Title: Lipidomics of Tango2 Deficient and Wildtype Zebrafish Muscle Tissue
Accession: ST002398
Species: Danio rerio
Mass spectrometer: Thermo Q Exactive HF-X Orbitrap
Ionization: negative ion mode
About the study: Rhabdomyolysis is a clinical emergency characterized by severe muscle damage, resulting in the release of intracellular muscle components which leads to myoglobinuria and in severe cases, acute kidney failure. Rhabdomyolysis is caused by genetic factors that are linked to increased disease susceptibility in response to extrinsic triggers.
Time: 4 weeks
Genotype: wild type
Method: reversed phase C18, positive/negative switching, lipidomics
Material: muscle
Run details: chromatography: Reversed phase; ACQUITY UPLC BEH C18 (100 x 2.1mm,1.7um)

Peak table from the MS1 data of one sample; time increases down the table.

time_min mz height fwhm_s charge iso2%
11.95 813.5447 4.9e5 7 - -
11.95 838.6384 4.5e5 18 - -
11.95 936.6739 4.3e5 10 - -
11.95 527.4484 3.1e5 8 - -
11.95 319.8174 2.9e5 19 - -
11.95 259.8164 2.8e5 19 - -
11.95 281.2491 2.3e5 8 - -
11.95 284.9969 1.7e5 16 - -
11.98 796.5510 7.2e5 7 1 -
11.98 304.9842 2.2e5 18 - -
11.98 205.8398 1.6e5 9 - -
12.00 625.5994 1.1e6 15 - -
12.00 902.6959 9.0e5 8 1 -
12.00 768.6396 8.4e5 10 - -
12.00 670.6020 8.1e5 12 - -
12.00 814.6449 7.2e5 5 - -
12.00 970.7259 7.0e5 5 - -
12.00 660.5735 6.1e5 12 - -
12.00 908.6537 4.6e5 5 - -
12.00 919.6871 4.4e5 8 - -
12.00 759.7276 3.9e5 30 - -
12.00 903.6505 3.1e5 8 - -
12.00 264.9908 2.7e5 30 - -
12.00 511.0384 2.2e5 14 - -
12.00 261.8927 1.9e5 24 - -
12.02 784.5892 1.2e6 8 1 -
12.02 851.6139 7.2e5 7 - -
12.02 863.5574 6.8e5 16 1 -
12.02 877.6308 6.4e5 8 - -
12.02 850.6137 5.5e5 11 - -
12.02 910.6557 5.0e5 8 - -
12.02 676.6273 4.3e5 10 - -
12.02 898.6596 4.3e5 7 - -
12.02 661.6527 4.2e5 10 - -
12.02 928.6302 3.7e5 5 - -
12.02 796.0857 2.8e5 11 - -
12.02 802.5674 2.7e5 15 - -
12.02 254.9868 2.1e5 34 - -
12.02 271.0005 2.0e5 15 - -
12.05 855.6623 1.2e6 7 - -
12.05 795.6407 1.1e6 7 1 -
12.05 840.6948 8.6e5 7 1 -
12.05 803.7519 6.3e5 18 1 -
12.05 704.5589 5.9e5 8 - -
12.05 301.6749 5.6e5 11 - -
12.05 836.6817 5.3e5 11 - -
12.05 650.6113 5.2e5 7 - -
12.05 1027.8693 5.1e5 66 - -
12.05 1054.7073 4.7e5 7 - -
12.05 1081.7285 4.5e5 8 - -
12.05 479.4840 4.2e5 12 - -
12.05 886.7029 3.3e5 7 - -
12.05 324.9907 2.6e5 31 - -
12.05 831.7846 2.4e5 19 - -
12.05 764.5239 2.2e5 16 - -
12.05 382.9948 1.8e5 11 - -
12.07 879.5912 1.2e6 8 1 -
12.07 944.7105 9.7e5 6 - -
12.07 819.6628 9.7e5 7 - -
12.07 493.5003 8.3e5 16 1 -
12.07 971.6552 8.3e5 5 - -
12.07 713.6218 7.9e5 10 1 -
12.07 883.5865 7.1e5 7 1 -
12.07 990.6572 6.7e5 8 - -
12.07 919.5643 5.9e5 8 - -
12.07 746.6146 5.2e5 49 - -
12.07 862.5629 2.8e5 11 - -
12.07 248.9959 2.4e5 140 - -
12.07 420.9912 2.3e5 45 - -
12.07 300.9912 2.1e5 35 - -
12.07 519.0262 1.7e5 27 - -
12.09 689.6838 1.4e6 8 1 27
12.09 759.6420 1.1e6 8 1 -
12.09 1670.3569 8.5e5 5 - -
12.09 909.6921 7.4e5 5 - -
12.09 1044.6120 6.6e5 5 - -
12.09 920.6539 6.5e5 10 - -
12.09 991.9037 4.7e5 8 - -
12.09 1001.8458 4.6e5 9 - -
12.09 920.1675 3.6e5 69 - -
12.09 415.0182 3.1e5 31 - -
12.09 435.0074 2.1e5 11 - -
12.09 308.9976 2.0e5 22 - -
12.09 228.9694 2.0e5 53 - -
12.11 840.6157 1.5e6 8 1 -
12.11 664.5908 1.5e6 8 1 -
12.11 780.5939 1.5e6 8 - -
12.11 883.6918 1.4e6 7 - -
12.11 823.6740 9.8e5 5 - -
12.11 786.6484 5.9e5 7 - -
12.11 671.6045 4.3e5 12 - -
12.11 931.6793 3.2e5 11 - -
12.11 716.5956 2.9e5 8 - -
12.11 655.5642 2.8e5 9 - -
12.11 322.9938 1.8e5 9 - -
12.11 501.0371 1.8e5 12 - -
12.14 814.6809 1.4e6 8 1 -
12.14 719.6950 1.1e6 8 1 -
12.14 680.6217 6.9e5 9 1 -
12.14 1030.7320 5.4e5 5 - -
12.14 789.5504 4.8e5 100 - -
12.14 560.0422 3.9e5 31 - -
12.16 899.6496 1.6e6 8 1 -
12.16 804.5900 8.5e5 5 1 -
12.16 810.6060 7.3e5 15 1 -
12.16 681.5802 6.5e5 5 - -
12.16 945.6393 6.1e5 7 1 -
12.16 310.9939 1.8e5 16 - -
12.18 904.6566 1.4e6 7 1 -
12.18 680.5784 8.8e5 7 - -
12.18 628.5460 8.8e5 7 - -
12.18 775.7567 6.9e5 9 1 -
12.18 769.4666 4.7e5 5 - -
12.18 719.4317 3.3e5 5 - -
12.18 316.9843 2.5e5 5 - -
12.18 782.6105 2.5e5 16 - -
12.18 343.0001 1.9e5 7 - -
12.20 862.6047 1.0e6 18 - -
12.20 1310.1257 8.1e5 9 1 49
12.20 469.0294 2.1e5 14 - -
12.22 746.5721 1.0e6 7 1 -
12.22 936.6749 5.5e5 7 - -
12.22 806.6094 5.1e5 7 - -
12.22 968.6535 3.6e5 7 - -
12.22 840.5760 3.3e5 5 - -
12.22 405.0161 2.8e5 74 - -
12.22 246.9998 2.4e5 15 - -
12.25 838.6814 1.0e6 7 1 -
12.25 938.6876 6.5e5 12 1 -
12.25 1145.8079 4.3e5 9 - -
12.25 825.6222 3.4e5 5 - -
12.25 692.5797 2.8e5 8 - -
12.25 751.6114 2.8e5 12 - -
12.25 218.8887 2.3e5 16 - -
12.25 338.9879 1.9e5 16 - -
12.25 303.0063 1.8e5 18 - -
12.25 341.1093 1.8e5 26 - -
12.25 223.8393 1.5e5 11 - -
12.27 960.6832 9.6e5 5 - -
12.27 742.5778 9.6e5 18 1 -
12.27 862.5894 8.9e5 13 - -
12.27 768.3749 3.1e5 11 - -
12.27 856.5160 2.9e5 20 - -
12.27 332.1135 2.6e5 8 - -
12.27 226.9713 2.3e5 12 - -
12.27 238.9939 1.7e5 8 - -
12.27 203.9410 1.3e5 12 - -
12.29 870.7091 1.0e6 14 - -
12.29 702.6072 8.1e5 8 - -
12.29 900.6732 8.1e5 10 1 -
12.29 906.6833 6.0e5 7 - -
12.29 840.6516 5.4e5 15 1 -
12.29 656.6034 4.1e5 7 - -
12.29 806.3916 2.6e5 7 - -
12.29 206.9424 2.0e5 11 - -
12.29 680.0297 1.8e5 7 - -
12.32 674.5880 1.3e6 7 1 47
12.32 773.7413 7.5e5 14 1 -
12.32 701.6086 7.1e5 11 - -
12.32 507.5156 5.0e5 29 1 -
12.32 763.4778 4.7e5 11 - -
12.32 903.7193 3.3e5 11 - -
12.32 471.0250 2.8e5 97 - -
12.32 766.5424 2.4e5 19 - -
12.32 296.9969 2.2e5 14 - -
12.32 204.9893 2.2e5 20 - -
12.32 620.6015 2.1e5 8 - -
12.32 363.0067 1.7e5 10 - -
12.32 337.0101 1.4e5 11 - -
12.34 814.6358 1.2e6 10 1 -
12.34 791.7510 8.8e5 10 1 -
12.34 988.7053 8.0e5 5 - -
12.34 765.6279 8.0e5 10 1 -
12.34 990.7187 7.6e5 7 - -
12.34 869.6776 6.1e5 5 - -
12.34 850.7017 5.6e5 8 - -
12.34 933.5799 5.2e5 11 - -
12.34 861.5879 5.1e5 7 - -
12.34 845.7981 3.7e5 16 - -
12.34 826.6837 3.0e5 5 - -
12.34 703.6984 2.9e5 26 - -
12.34 474.2871 2.6e5 54 - -
12.34 232.9317 2.4e5 33 - -
12.34 719.5882 2.4e5 14 - -
12.34 540.0371 2.0e5 16 - -
12.36 893.6093 1.1e6 8 1 24
12.36 710.6330 1.0e6 8 1 -
12.36 1004.6740 6.4e5 5 - -
12.36 700.6040 6.3e5 10 - -
12.36 897.6040 5.1e5 10 1 -
12.36 765.4759 3.3e5 10 - -
12.36 969.5560 3.0e5 8 - -
12.36 201.9406 2.3e5 10 - -
12.36 451.0378 2.1e5 18 - -
12.36 610.2059 2.1e5 14 - -
12.36 808.5152 2.1e5 20 - -
12.36 407.0124 2.0e5 18 - -
12.36 433.0114 2.0e5 15 - -
12.36 257.0033 1.7e5 16 - -
12.36 319.0002 1.7e5 8 - -
